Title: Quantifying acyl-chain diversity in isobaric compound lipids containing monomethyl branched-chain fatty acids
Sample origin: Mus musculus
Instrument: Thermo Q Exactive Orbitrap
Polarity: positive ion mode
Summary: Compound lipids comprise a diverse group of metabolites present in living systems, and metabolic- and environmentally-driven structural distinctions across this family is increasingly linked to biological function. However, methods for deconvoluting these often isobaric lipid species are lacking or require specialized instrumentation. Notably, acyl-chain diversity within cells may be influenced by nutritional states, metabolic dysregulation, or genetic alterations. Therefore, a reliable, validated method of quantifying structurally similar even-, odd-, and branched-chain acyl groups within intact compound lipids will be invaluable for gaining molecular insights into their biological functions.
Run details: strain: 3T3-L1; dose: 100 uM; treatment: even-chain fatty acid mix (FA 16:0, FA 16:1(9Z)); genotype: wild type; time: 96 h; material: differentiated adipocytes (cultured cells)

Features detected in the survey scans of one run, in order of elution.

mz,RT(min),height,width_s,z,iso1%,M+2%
708.732,22.74,2.0e5,7,1,47,-
618.618,22.75,9.1e5,7,1,46,9
621.628,22.75,4.5e5,7,1,53,-
658.611,22.75,3.2e5,6,1,55,-
722.748,22.75,3.0e5,6,1,48,-
1277.354,22.79,1.3e6,5,1,97,80
1276.353,22.79,9.3e5,5,-,-,-
717.542,22.79,5.2e5,14,1,45,-
786.660,22.79,4.8e5,11,1,58,-
423.346,22.79,3.7e5,10,1,34,-
1303.364,22.79,2.1e5,7,1,103,105
391.262,22.81,2.7e5,48,-,-,-
675.552,22.82,1.7e6,9,1,44,8
397.330,22.82,5.8e5,9,1,26,-
691.527,22.82,2.3e5,10,1,61,-
634.452,22.84,3.1e5,246,-,-,-
369.336,22.85,5.8e5,7,1,23,-
852.726,22.85,2.3e5,10,1,58,-
640.586,22.87,6.1e5,7,1,45,-
535.507,22.87,4.8e5,6,1,46,-
645.542,22.87,2.3e5,6,-,-,-
871.661,22.87,2.0e5,6,1,54,-
757.573,22.88,9.5e5,9,1,52,19
607.565,22.88,9.4e5,7,1,38,-
793.710,22.88,9.3e5,9,-,-,-
465.393,22.88,8.0e5,7,1,31,-
647.558,22.88,6.8e5,7,1,42,-
866.707,22.88,6.3e5,7,-,-,-
840.692,22.88,2.6e5,10,-,-,-
509.492,22.88,2.4e5,4,-,-,-
799.558,22.88,1.8e5,8,-,-,-
562.490,22.88,1.7e5,19,-,-,-
642.602,22.90,4.6e5,7,1,55,-
519.440,22.90,2.9e5,7,-,-,-
341.304,22.90,2.7e5,8,-,-,-
808.697,22.92,2.5e5,7,1,53,-
850.748,22.94,6.4e5,22,-,-,-
561.487,22.94,4.3e5,16,-,-,-
780.670,22.94,3.9e5,7,1,48,-
883.735,22.94,3.0e5,10,1,48,26
